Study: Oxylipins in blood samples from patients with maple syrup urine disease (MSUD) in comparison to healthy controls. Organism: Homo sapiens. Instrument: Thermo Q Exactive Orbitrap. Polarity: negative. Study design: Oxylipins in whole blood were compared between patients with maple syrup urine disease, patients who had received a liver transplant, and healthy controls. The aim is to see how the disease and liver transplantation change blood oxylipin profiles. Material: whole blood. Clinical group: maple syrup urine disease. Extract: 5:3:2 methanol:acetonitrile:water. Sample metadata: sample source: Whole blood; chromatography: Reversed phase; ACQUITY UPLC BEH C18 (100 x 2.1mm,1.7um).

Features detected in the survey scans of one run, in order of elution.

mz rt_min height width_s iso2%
126.935 1.16 2.6e5 165 -
243.036 1.16 1.6e5 10 -
233.012 1.16 1.1e5 5 -
227.013 1.16 9.5e4 4 -
122.071 1.16 8.9e4 44 -
158.071 1.16 8.6e4 4 -
408.145 1.16 8.5e4 5 -
275.152 1.16 7.4e4 25 -
173.117 1.16 7.0e4 12 -
228.099 1.16 6.5e4 7 -
277.131 1.16 5.8e4 2 -
218.996 1.16 2.8e5 8 -
136.963 1.17 9.5e4 35 -
448.004 1.17 1.2e5 36 -
264.967 1.17 1.1e5 43 -
154.897 1.17 7.1e4 3 -
649.095 1.17 6.8e4 4 -
249.014 1.18 1.6e5 10 -
381.107 1.18 1.4e5 6 -
261.136 1.18 9.0e4 6 -
332.927 1.18 9.0e4 42 -
282.146 1.18 8.7e4 2 -
742.069 1.18 7.6e4 7 -
303.003 1.18 6.0e4 2 -
310.051 1.19 2.3e5 6 -
208.983 1.19 9.0e4 18 -
246.038 1.19 8.4e4 3 -
411.983 1.19 3.1e5 61 -
547.957 1.19 1.0e5 47 -
277.984 1.19 9.3e4 9 -
134.060 1.19 7.7e4 7 -
420.181 1.20 1.8e5 9 -
148.963 1.20 8.0e4 17 -
206.967 1.20 6.3e4 3 -
153.039 1.20 1.1e5 45 -
208.916 1.21 6.3e4 10 -
146.982 1.22 9.0e4 22 -
264.964 1.23 8.9e4 22 -
344.012 1.23 8.7e4 5 -
361.874 1.23 6.4e4 2 -
391.901 1.23 5.3e4 5 -
248.140 1.23 9.7e4 49 -
186.113 1.24 2.0e5 9 -
129.050 1.24 8.7e4 2 -
121.059 1.24 6.3e4 4 -
156.915 1.24 5.4e4 4 -
463.943 1.24 9.7e4 38 -
209.129 1.24 8.5e4 34 -
422.942 1.24 8.2e4 27 -
150.055 1.24 7.5e4 25 -
415.842 1.24 6.8e4 11 -
132.945 1.24 6.7e4 12 -
138.018 1.24 6.0e4 5 -
236.140 1.25 1.4e5 52 -
318.512 1.25 1.4e5 51 -
182.081 1.25 1.1e5 41 -
436.956 1.25 7.4e4 9 -
210.950 1.25 6.8e4 14 -
263.152 1.25 5.8e4 5 -
331.995 1.25 5.6e4 1 -
248.909 1.26 9.2e4 36 -
439.130 1.27 8.9e4 9 -
202.083 1.27 6.3e4 3 -
171.027 1.27 5.4e4 1 -
222.124 1.27 1.5e5 54 -
193.098 1.27 1.2e5 54 -
213.124 1.27 1.0e5 39 -
259.130 1.27 7.1e4 19 -
110.060 1.27 6.1e4 10 -
173.046 1.27 5.6e4 4 -
191.057 1.27 5.6e4 1 -
173.056 1.27 5.6e4 5 -
108.044 1.28 2.9e5 53 -
255.135 1.28 2.5e5 40 -
368.148 1.28 1.2e5 12 -
294.146 1.28 1.1e5 42 -
243.135 1.28 9.8e4 24 -
270.146 1.28 7.5e4 13 -
170.056 1.28 6.9e4 1 -
104.042 1.28 5.5e4 5 -
154.097 1.28 1.4e5 58 -
195.113 1.28 1.0e5 42 -
207.113 1.28 8.6e4 27 -
184.108 1.28 5.9e4 6 -
162.077 1.28 5.8e4 7 -
198.113 1.28 5.4e4 4 -
158.974 1.29 1.7e5 21 -
199.892 1.29 7.1e4 25 -
154.086 1.29 1.8e5 53 -
166.086 1.29 9.2e4 25 -
210.077 1.29 7.5e4 10 -
138.018 1.30 5.8e4 6 -
156.924 1.31 5.9e4 7 -
556.245 1.31 3.5e5 13 -
317.864 1.31 7.8e4 23 -
370.886 1.31 5.7e4 5 -
153.018 1.32 6.3e4 5 -
159.938 1.33 5.5e4 4 -
112.998 1.34 6.1e4 20 -
156.915 1.34 5.4e4 3 -
